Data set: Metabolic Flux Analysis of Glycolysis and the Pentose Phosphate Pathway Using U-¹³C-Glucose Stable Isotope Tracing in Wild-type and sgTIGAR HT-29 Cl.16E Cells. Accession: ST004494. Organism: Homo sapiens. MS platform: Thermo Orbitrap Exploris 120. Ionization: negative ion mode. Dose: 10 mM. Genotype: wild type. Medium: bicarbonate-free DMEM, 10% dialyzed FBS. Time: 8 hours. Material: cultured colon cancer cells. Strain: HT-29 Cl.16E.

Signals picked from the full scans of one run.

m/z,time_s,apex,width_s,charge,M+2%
922.973,265,2.4e5,4,-,-
306.021,265,2.0e5,3,-,-
299.006,265,1.9e5,4,-,-
569.004,265,1.8e5,4,-,-
791.982,265,8.1e5,7,1,-
926.967,265,7.6e5,6,-,-
885.965,265,5.1e5,5,-,-
223.027,265,4.2e5,1,-,-
168.989,265,3.2e5,27,-,-
969.034,265,2.6e5,3,-,-
201.026,266,1.4e6,7,-,-
832.983,266,8.3e5,5,-,-
914.986,266,7.2e5,6,2,-
845.465,266,3.9e5,2,-,-
116.072,266,3.3e5,19,-,-
792.483,266,2.9e5,5,2,-
967.968,266,4.7e5,6,-,-
833.485,266,4.1e5,2,-,-
780.502,266,3.0e5,4,-,-
840.970,266,2.9e5,4,-,-
1020.950,266,2.8e5,4,-,-
979.949,266,2.5e5,4,-,-
447.067,266,1.8e5,4,-,-
1008.969,266,7.6e5,7,-,-
750.980,266,5.1e5,6,-,-
836.976,266,4.9e5,4,-,-
246.042,266,3.9e5,6,-,-
820.963,266,2.2e5,2,-,-
529.069,266,1.9e5,4,-,-
910.992,266,1.8e5,4,-,-
141.014,266,8.5e5,4,-,-
636.010,266,5.2e5,10,-,-
718.013,266,4.7e5,3,-,-
918.980,266,4.0e5,8,-,-
387.043,266,3.5e5,2,-,-
920.547,266,2.6e5,3,-,-
934.954,266,2.6e5,4,-,-
411.991,266,2.1e5,2,-,-
74.025,267,4.9e5,2,-,-
915.988,267,2.0e5,2,-,-
975.955,267,1.8e5,4,-,-
754.974,267,4.8e5,7,-,-
778.992,267,3.3e5,7,-,-
927.969,267,3.3e5,3,-,-
143.024,267,1.9e5,2,-,-
950.928,267,1.8e5,5,-,-
141.021,267,8.0e5,3,-,-
968.469,267,3.2e5,4,-,-
758.967,267,2.8e5,2,-,-
590.967,267,2.5e5,6,-,-
1032.930,267,2.2e5,5,-,-
799.969,267,1.9e5,5,-,-
886.467,267,1.8e5,3,-,-
472.004,267,5.1e5,11,-,-
668.977,267,2.5e5,5,-,-
893.952,267,2.5e5,4,-,-
112.922,267,1.9e5,5,-,-
844.964,268,6.7e5,7,1,-
696.989,268,3.5e5,7,-,-
307.998,268,5.5e5,10,-,-
130.087,268,4.4e5,25,-,-
762.961,268,4.1e5,5,-,-
672.970,268,3.9e5,6,-,-
709.979,268,3.8e5,5,-,-
897.946,268,3.1e5,4,-,-
335.148,268,1.8e5,4,-,-
987.935,268,1.8e5,2,-,-
143.991,268,1.7e6,9,-,-
225.994,268,6.0e5,9,-,-
803.962,268,3.4e5,6,-,-
200.054,269,1.7e6,2,-,-
721.959,269,1.9e5,4,-,-
89.024,269,4.3e5,6,-,-
119.017,269,7.8e5,3,-,-
614.986,269,2.0e5,6,-,-
881.972,269,1.9e5,5,-,-
201.026,269,1.2e6,4,-,-
259.091,269,3.2e5,5,-,-
423.112,269,1.8e5,4,-,-
938.948,270,2.4e5,6,-,-
680.958,270,2.0e5,4,-,-
443.141,270,2.1e5,3,1,-
161.046,270,1.9e5,5,-,-
134.047,270,3.6e5,30,1,-
76.031,271,8.9e5,1,-,-
158.034,271,4.5e5,1,-,-
836.014,271,2.9e5,2,1,25
484.040,271,8.0e5,3,1,27
171.039,271,5.6e5,1,-,-
754.010,271,3.7e5,2,-,-
730.049,271,3.3e5,2,1,28
402.037,271,1.3e6,3,1,24
320.034,271,1.2e6,3,1,27
119.017,271,1.2e6,2,-,-
238.031,271,7.7e5,3,1,27
566.043,271,7.3e5,2,1,30
648.046,271,6.6e5,2,1,30
672.007,271,4.2e5,2,1,22
139.043,271,3.0e5,4,-,-
590.004,271,2.6e5,2,-,-
253.145,271,1.9e5,6,-,-
154.947,272,9.3e5,1,-,-
170.057,272,7.5e5,1,-,-
196.994,272,7.5e5,1,1,-
89.024,272,6.1e5,2,-,-
200.068,272,5.0e5,1,-,-
114.056,272,3.4e5,39,-,-
161.009,272,2.9e5,1,-,-
583.061,272,2.2e5,2,-,-
124.007,272,1.9e5,5,-,-
173.045,272,1.5e6,1,-,-
165.040,272,8.4e5,2,1,-
499.051,272,4.0e5,2,1,-
663.057,272,3.5e5,2,1,48
581.054,272,3.4e5,2,1,-
687.018,272,2.7e5,2,-,-
298.130,272,2.1e5,11,-,-
419.055,272,2.1e5,2,-,-
769.021,272,2.1e5,2,-,-
85.029,272,1.9e5,6,-,-
215.065,272,1.4e6,2,1,25
221.031,272,1.3e6,3,-,-
178.984,272,6.6e5,1,-,-
161.009,272,5.0e5,1,-,-
286.049,272,4.9e5,5,-,-
139.043,272,4.6e5,3,-,-
335.045,272,3.9e5,2,1,-
83.025,272,3.6e5,9,-,-
177.040,272,2.5e5,4,-,-
299.008,272,2.2e5,2,-,-
77.015,272,2.2e5,2,-,-
501.058,272,2.1e5,2,-,-
784.032,272,2.0e5,2,-,-
298.085,272,1.9e5,2,-,-
222.030,272,1.8e5,2,-,-
159.002,272,1.8e6,2,-,-
203.029,272,1.7e6,6,1,-
196.994,272,1.4e6,2,1,8
154.947,272,1.4e6,2,-,-
172.958,272,9.8e5,2,-,-
91.050,272,8.1e5,4,-,-
200.068,272,6.2e5,2,-,-
183.061,272,5.6e5,2,-,-
417.048,272,5.0e5,2,1,-
92.034,272,4.1e5,6,-,-
135.030,272,2.8e5,4,-,-
203.076,272,2.3e5,3,-,-
185.076,272,2.2e5,4,-,-
167.066,272,2.2e5,6,-,-
337.052,272,2.0e5,2,-,-
253.042,272,2.0e5,2,-,-
175.052,272,1.9e5,1,-,-
134.036,272,1.8e5,4,-,-
119.054,272,1.8e5,5,-,-
127.051,273,1.1e6,1,-,-
248.053,273,1.0e6,2,1,-
170.057,273,9.8e5,3,-,-
185.054,273,8.6e5,2,-,-
250.060,273,3.4e5,2,-,-
152.996,273,2.2e5,2,-,-
165.040,273,9.1e5,1,-,-
416.145,273,2.9e5,3,-,-
187.061,273,2.1e5,2,-,-
170.043,273,1.2e6,3,1,-
179.056,273,3.7e5,5,-,-
293.004,273,2.4e5,2,-,-
77.015,273,2.4e5,2,-,-
280.029,273,2.3e5,5,-,-
334.050,273,2.0e5,2,-,-
244.083,273,9.6e5,2,1,12
211.001,273,9.4e5,3,1,-
173.018,273,2.9e5,3,-,-
416.053,273,1.8e5,4,-,-
109.041,274,1.7e6,2,-,-
256.091,274,6.9e5,2,-,-
229.072,274,2.3e5,1,-,-
148.072,274,1.0e6,1,-,-
165.040,274,8.7e5,4,-,-
499.218,274,5.2e5,2,-,-
257.076,274,2.1e5,2,-,-
295.102,274,1.9e5,4,-,-
136.052,274,1.9e5,5,-,-
322.113,274,1.7e6,3,1,10
234.053,274,7.5e5,3,-,-
212.029,274,4.6e5,3,-,-
146.059,274,4.5e5,3,-,-
369.122,274,3.2e5,2,-,-
487.178,274,2.4e5,2,1,-
269.088,274,2.4e5,2,-,-
130.061,274,2.1e5,3,-,-
150.079,274,1.2e6,3,-,-
316.123,274,8.0e5,2,-,-
233.050,274,5.0e5,3,-,-
235.056,274,4.9e5,3,-,-
84.045,274,2.6e5,3,-,-
231.037,274,2.5e5,3,-,-
329.087,274,2.1e5,2,-,-
149.075,275,1.8e6,2,-,-
167.044,275,1.3e6,3,1,7
317.126,275,1.1e6,2,-,-
